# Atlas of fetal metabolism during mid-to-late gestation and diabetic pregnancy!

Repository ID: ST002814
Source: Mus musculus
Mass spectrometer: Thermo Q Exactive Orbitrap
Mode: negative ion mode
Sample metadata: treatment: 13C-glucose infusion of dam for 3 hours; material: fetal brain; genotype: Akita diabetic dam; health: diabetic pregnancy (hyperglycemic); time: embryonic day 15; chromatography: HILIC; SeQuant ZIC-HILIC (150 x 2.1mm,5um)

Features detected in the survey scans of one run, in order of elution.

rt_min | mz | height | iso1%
7.48 | 266.0872 | 7.8e4 | -
7.48 | 163.0595 | 6.9e4 | -
7.48 | 242.0965 | 5.5e4 | -
7.48 | 371.0691 | 4.8e4 | -
7.48 | 95.0234 | 4.5e4 | -
7.53 | 145.0802 | 2.4e5 | -
7.53 | 145.1064 | 2.0e5 | -
7.53 | 145.0426 | 2.0e5 | -
7.53 | 253.0010 | 1.4e5 | -
7.53 | 236.0763 | 1.4e5 | -
7.53 | 278.0329 | 1.2e5 | -
7.53 | 145.0365 | 5.7e4 | -
7.58 | 471.1030 | 2.0e5 | -
7.58 | 378.0710 | 1.9e5 | -
7.58 | 375.0358 | 1.8e5 | -
7.58 | 188.1024 | 1.8e5 | -
7.58 | 175.0568 | 1.8e5 | -
7.58 | 401.0553 | 1.7e5 | -
7.58 | 365.1340 | 1.4e5 | -
7.58 | 182.9913 | 1.3e5 | -
7.58 | 394.0975 | 1.3e5 | -
7.58 | 321.1291 | 9.5e4 | -
7.58 | 145.0491 | 8.7e4 | -
7.58 | 383.0988 | 8.0e4 | -
7.58 | 161.0553 | 4.0e4 | -
7.58 | 384.0484 | 3.8e4 | -
7.63 | 382.5489 | 1.4e5 | -
7.63 | 482.1063 | 1.4e5 | -
7.63 | 221.0757 | 1.1e5 | -
7.63 | 286.1125 | 1.1e5 | -
7.63 | 393.0467 | 1.1e5 | -
7.63 | 306.1346 | 1.1e5 | -
7.63 | 183.0280 | 1.0e5 | -
7.63 | 150.0570 | 9.5e4 | -
7.63 | 196.0274 | 8.1e4 | -
7.63 | 766.1053 | 7.9e4 | -
7.63 | 174.0763 | 6.6e4 | -
7.63 | 254.6970 | 6.2e4 | -
7.63 | 265.0191 | 6.1e4 | -
7.63 | 413.1547 | 6.0e4 | -
